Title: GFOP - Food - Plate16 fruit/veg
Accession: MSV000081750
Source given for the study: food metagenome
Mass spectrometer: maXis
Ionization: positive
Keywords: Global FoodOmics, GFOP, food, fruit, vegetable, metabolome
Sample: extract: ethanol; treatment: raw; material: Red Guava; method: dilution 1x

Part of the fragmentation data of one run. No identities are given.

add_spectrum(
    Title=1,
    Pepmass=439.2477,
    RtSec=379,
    data=[(109.101,1),(119.085,2),(121.100,1),(133.099,1),(135.117,1),(147.117,8),(148.121,2),(161.131,1),(173.130,1),(193.014,2),(195.028,100),(196.032,12),(197.035,1),(203.178,4),(219.102,2),(233.043,2),(237.074,21),(237.111,2),(238.079,3),(247.060,1),(257.227,1),(261.074,3),(437.193,4),(439.248,2)]
)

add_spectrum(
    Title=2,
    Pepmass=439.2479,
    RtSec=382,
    data=[(105.070,2),(107.086,2),(119.086,2),(121.098,1),(133.103,2),(135.114,1),(145.103,2),(147.117,8),(159.112,1),(161.131,2),(163.148,1),(173.134,1),(193.011,3),(195.028,100),(196.032,10),(197.033,2),(201.162,1),(203.178,4),(205.087,1),(215.176,1),(219.100,1),(223.094,2),(237.075,28),(238.079,4),(249.075,1),(257.225,2),(261.079,2),(277.107,1),(439.247,2)]
)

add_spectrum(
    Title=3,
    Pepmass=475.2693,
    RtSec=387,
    data=[(105.070,4),(145.103,6),(149.096,4),(151.111,6),(153.054,100),(154.054,7),(165.053,5),(177.053,8),(179.066,7),(181.049,5),(187.149,11),(195.028,42),(196.033,6),(205.086,42),(206.086,10),(211.095,4),(211.147,8),(217.158,5),(219.100,7),(223.096,89),(224.072,4),(224.100,21),(225.106,5),(229.157,11),(235.095,11),(237.078,20),(237.109,17),(238.079,6),(247.097,12),(247.171,5),(249.112,4),(289.140,11),(305.138,4),(370.207,6),(387.209,7),(439.241,4)]
)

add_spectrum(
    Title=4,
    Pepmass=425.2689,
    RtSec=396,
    data=[(121.102,3),(147.115,4),(148.120,2),(149.061,2),(149.096,2),(159.117,2),(161.133,2),(173.133,1),(177.094,2),(193.003,1),(195.028,14),(205.085,71),(206.090,9),(223.096,100),(224.100,11),(247.096,1),(251.089,1),(425.270,1)]
)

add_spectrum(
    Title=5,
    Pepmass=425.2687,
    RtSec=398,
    data=[(93.069,2),(119.084,3),(121.101,4),(147.117,6),(167.035,4),(193.013,3),(195.029,78),(196.031,3),(205.086,78),(206.089,9),(219.099,3),(223.096,100),(224.099,13),(251.094,4),(425.266,3)]
)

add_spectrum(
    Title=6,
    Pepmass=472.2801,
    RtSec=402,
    data=[(109.098,3),(145.097,4),(147.113,6),(153.037,4),(153.056,18),(159.116,5),(161.134,7),(163.149,6),(171.114,4),(173.131,4),(187.150,5),(189.161,4),(195.029,100),(196.033,11),(201.160,8),(203.179,7),(205.084,10),(219.101,34),(220.106,3),(223.096,15),(228.979,5),(237.080,21),(237.111,93),(238.114,7),(251.090,9),(261.076,4),(271.056,5)]
)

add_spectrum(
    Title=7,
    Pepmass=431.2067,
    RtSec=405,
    data=[(98.985,1),(145.101,1),(163.072,1),(173.097,1),(175.075,1),(177.054,6),(177.091,3),(178.057,1),(178.094,1),(195.029,6),(195.066,2),(201.092,2),(219.101,65),(220.105,9),(221.106,1),(237.112,100),(238.115,14),(239.120,1),(335.258,3)]
)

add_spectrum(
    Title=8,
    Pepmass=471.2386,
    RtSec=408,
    data=[(137.094,3),(145.100,3),(147.118,3),(153.056,11),(177.128,3),(194.974,2),(195.029,100),(196.029,12),(201.167,3),(217.161,3),(219.099,19),(219.173,5),(223.098,4),(231.174,2),(237.075,28),(237.113,45),(238.078,5),(238.112,4),(249.144,2),(251.091,4),(261.081,2),(275.091,3)]
)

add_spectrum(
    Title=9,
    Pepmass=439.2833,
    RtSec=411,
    data=[(119.087,1),(121.102,1),(131.087,2),(135.117,2),(147.117,10),(148.122,2),(149.129,2),(161.132,1),(163.146,2),(173.129,1),(177.053,5),(177.090,2),(178.058,1),(181.046,2),(195.028,11),(201.090,2),(205.088,4),(219.101,63),(220.105,10),(223.096,6),(237.112,100),(238.115,14),(239.118,1),(289.139,1),(437.189,3),(439.281,1)]
)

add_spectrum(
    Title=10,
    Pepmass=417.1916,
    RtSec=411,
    data=[(107.083,4),(133.065,100),(134.068,19),(149.095,5),(153.052,5),(177.090,5),(195.028,7),(205.087,38),(207.100,4),(223.096,42),(224.101,7),(237.112,4)]
)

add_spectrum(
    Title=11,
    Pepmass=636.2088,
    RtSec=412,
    data=[(149.136,5),(235.063,5),(237.070,5),(282.985,7),(300.989,9),(302.103,6),(366.118,100),(367.122,18),(368.123,6),(375.021,6),(595.246,43),(596.252,11),(613.254,15)]
)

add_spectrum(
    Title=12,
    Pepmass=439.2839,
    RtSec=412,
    data=[(107.089,3),(119.086,3),(123.120,2),(147.117,4),(159.115,4),(163.147,4),(173.133,2),(177.051,4),(177.090,6),(195.029,32),(196.031,7),(201.162,4),(203.179,5),(204.079,3),(205.086,4),(219.100,62),(220.106,6),(223.095,8),(237.078,10),(237.111,100),(238.080,3),(238.116,23),(239.116,4),(257.229,2),(437.194,8),(439.280,3)]
)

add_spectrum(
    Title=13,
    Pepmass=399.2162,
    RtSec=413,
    data=[(123.081,3),(135.081,3),(149.096,4),(153.054,35),(154.059,2),(165.129,3),(167.033,3),(167.067,2),(177.085,3),(191.146,2),(193.086,2),(195.029,22),(205.086,79),(206.089,9),(223.096,100),(224.098,12),(237.075,4),(261.116,2),(329.174,2),(331.190,3)]
)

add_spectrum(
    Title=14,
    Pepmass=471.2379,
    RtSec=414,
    data=[(131.086,1),(133.102,2),(135.118,1),(145.100,2),(147.080,2),(149.100,2),(157.104,1),(159.116,2),(161.098,1),(161.130,1),(173.130,1),(175.145,1),(189.165,1),(193.012,2),(194.986,1),(195.028,100),(196.031,11),(197.035,1),(199.150,2),(211.023,1),(217.157,9),(218.163,2),(219.101,3),(223.068,1),(235.061,1),(237.076,34),(237.112,6),(238.078,6),(261.068,1),(453.225,2)]
)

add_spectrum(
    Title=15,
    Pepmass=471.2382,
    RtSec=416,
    data=[(105.068,1),(119.084,2),(133.104,2),(146.109,1),(147.117,2),(149.100,1),(153.056,2),(159.118,2),(161.098,1),(161.132,2),(175.147,1),(177.092,1),(187.152,2),(193.012,2),(195.028,100),(196.030,7),(199.149,1),(201.161,2),(203.181,2),(209.044,3),(211.023,1),(217.156,6),(218.162,2),(219.102,12),(221.042,2),(235.058,2),(237.076,31),(237.113,15),(238.079,3),(238.119,2),(251.087,1),(257.224,1),(261.074,3),(277.106,3),(349.168,1),(453.260,1)]
)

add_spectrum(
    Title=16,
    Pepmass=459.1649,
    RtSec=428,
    data=[(149.062,2),(153.055,1),(165.090,2),(177.091,3),(181.048,2),(195.028,6),(196.030,1),(205.085,64),(206.088,10),(207.092,2),(219.099,2),(223.096,100),(224.100,14),(225.104,2),(237.078,1),(237.112,4)]
)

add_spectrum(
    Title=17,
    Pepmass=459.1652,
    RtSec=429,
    data=[(95.085,3),(121.100,4),(123.117,4),(133.100,2),(135.114,3),(137.133,4),(147.115,2),(149.133,2),(153.055,4),(175.147,3),(177.092,3),(177.164,2),(181.049,6),(189.163,3),(191.179,5),(195.030,11),(196.033,3),(201.166,2),(203.179,10),(205.085,70),(206.090,9),(215.184,2),(219.103,4),(220.103,2),(223.045,2),(223.096,100),(224.099,16),(235.171,3),(237.075,4),(237.112,15),(337.271,4),(393.352,3),(411.365,3),(439.366,2),(457.230,3),(457.366,2)]
)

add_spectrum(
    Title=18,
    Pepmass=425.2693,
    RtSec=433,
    data=[(95.085,1),(119.084,1),(121.102,4),(131.085,1),(147.116,3),(149.058,2),(149.094,1),(161.130,2),(163.074,1),(163.148,3),(167.035,1),(167.069,5),(173.133,2),(177.090,3),(177.166,1),(190.061,1),(195.029,2),(205.086,78),(206.088,12),(207.095,1),(215.175,1),(223.096,100),(224.099,16),(263.128,1),(423.209,1),(425.274,2)]
)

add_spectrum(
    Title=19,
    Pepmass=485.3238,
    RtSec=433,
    data=[(107.086,5),(121.101,4),(133.100,5),(135.118,3),(163.115,3),(187.036,51),(188.040,4),(189.167,4),(195.028,100),(196.032,17),(201.163,4),(203.180,7),(223.098,4),(237.074,10),(237.113,5),(251.090,19),(251.130,5),(285.065,4),(321.276,49),(322.281,21),(409.348,3),(461.079,3),(471.179,4),(483.257,4),(485.323,31)]
)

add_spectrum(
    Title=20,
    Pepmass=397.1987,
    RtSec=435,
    data=[(121.064,3),(153.051,9),(205.085,85),(206.086,4),(223.097,69),(237.111,4),(261.112,5),(285.145,100),(286.150,23),(303.155,4),(397.197,47)]
)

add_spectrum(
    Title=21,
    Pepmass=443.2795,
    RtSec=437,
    data=[(121.099,2),(145.102,4),(147.113,4),(149.061,2),(153.054,6),(167.034,3),(167.073,3),(177.091,3),(181.049,6),(195.026,9),(196.034,5),(205.086,66),(206.089,13),(215.177,2),(219.065,2),(223.052,2),(223.096,100),(224.098,10),(239.085,3)]
)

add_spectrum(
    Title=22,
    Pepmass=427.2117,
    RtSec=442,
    data=[(163.111,4),(167.033,5),(177.100,2),(177.128,4),(181.049,7),(193.014,2),(195.028,100),(196.032,11),(197.033,2),(205.087,8),(206.087,4),(209.045,3),(223.061,7),(223.097,16),(224.099,5),(251.090,8),(427.213,2)]
)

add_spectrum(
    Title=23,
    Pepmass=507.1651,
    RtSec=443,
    data=[(131.049,12),(167.034,12),(179.034,37),(180.037,5),(195.028,29),(195.066,1),(196.032,3),(197.044,9),(198.049,1),(221.080,41),(222.082,6),(237.076,7),(238.081,1),(241.085,1),(265.081,1),(271.096,96),(272.099,17),(273.099,2),(283.096,28),(284.100,6),(325.143,100),(326.147,25),(327.150,3)]
)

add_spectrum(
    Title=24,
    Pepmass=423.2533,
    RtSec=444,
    data=[(121.067,1),(121.101,2),(131.085,3),(143.084,2),(145.101,9),(149.098,3),(153.054,2),(159.116,2),(160.116,2),(163.080,2),(171.115,2),(177.090,4),(181.048,2),(187.151,3),(195.030,4),(199.149,2),(201.163,3),(205.086,100),(206.088,15),(213.164,3),(223.061,5),(223.096,87),(224.099,13),(225.098,1),(233.118,2)]
)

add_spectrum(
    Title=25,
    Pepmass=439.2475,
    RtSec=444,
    data=[(145.099,5),(147.118,12),(149.132,6),(173.134,5),(181.052,6),(187.150,4),(189.165,9),(195.029,100),(196.031,10),(201.160,4),(205.083,24),(219.103,26),(223.095,36),(237.073,28),(237.113,33),(238.076,5),(238.114,7)]
)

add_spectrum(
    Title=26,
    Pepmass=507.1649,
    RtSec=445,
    data=[(131.049,12),(132.052,1),(167.034,11),(168.037,1),(179.033,30),(180.037,3),(195.028,31),(195.064,1),(196.031,3),(197.044,7),(198.047,1),(221.080,37),(222.084,6),(237.075,7),(241.086,1),(271.096,100),(272.099,20),(273.101,2),(283.096,24),(284.099,5),(325.143,87),(326.146,21),(327.149,3)]
)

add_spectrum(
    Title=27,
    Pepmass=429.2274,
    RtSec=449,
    data=[(109.102,1),(123.081,2),(133.100,1),(137.095,2),(149.131,1),(167.032,3),(177.088,2),(179.143,2),(181.049,3),(193.015,2),(195.028,100),(196.032,11),(205.085,25),(206.087,3),(209.048,2),(209.083,1),(211.024,2),(221.042,1),(223.096,38),(224.099,8),(225.104,1),(251.091,5),(252.090,1)]
)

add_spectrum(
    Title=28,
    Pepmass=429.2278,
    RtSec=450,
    data=[(137.098,1),(149.096,1),(163.076,1),(167.034,2),(177.090,2),(181.048,2),(193.013,1),(195.028,46),(196.031,6),(205.085,67),(206.089,10),(223.096,100),(224.099,15),(225.101,3),(237.111,1),(251.090,3),(263.092,1)]
)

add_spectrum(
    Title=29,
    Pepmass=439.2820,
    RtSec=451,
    data=[(119.087,2),(131.085,2),(145.100,3),(147.117,5),(159.114,2),(177.056,3),(177.093,4),(179.032,2),(181.046,5),(195.028,30),(195.065,3),(196.034,2),(201.093,2),(203.181,2),(205.086,7),(215.176,2),(219.101,54),(220.104,11),(221.080,4),(223.095,11),(224.099,2),(237.079,14),(237.111,100),(238.079,3),(238.114,18),(239.116,2),(339.292,4),(437.227,5),(439.283,3)]
)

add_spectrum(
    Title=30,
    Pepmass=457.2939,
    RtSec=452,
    data=[(105.069,3),(121.097,3),(145.099,6),(147.115,5),(149.062,3),(153.053,20),(159.114,3),(165.090,3),(167.039,4),(177.053,3),(181.048,10),(187.149,4),(195.028,82),(196.033,11),(203.179,5),(205.085,27),(206.090,4),(219.065,3),(219.101,56),(220.102,6),(223.095,53),(223.134,3),(224.095,5),(237.077,34),(237.112,100),(238.079,6),(238.116,11),(257.078,2),(261.074,3),(437.268,4),(457.295,3)]
)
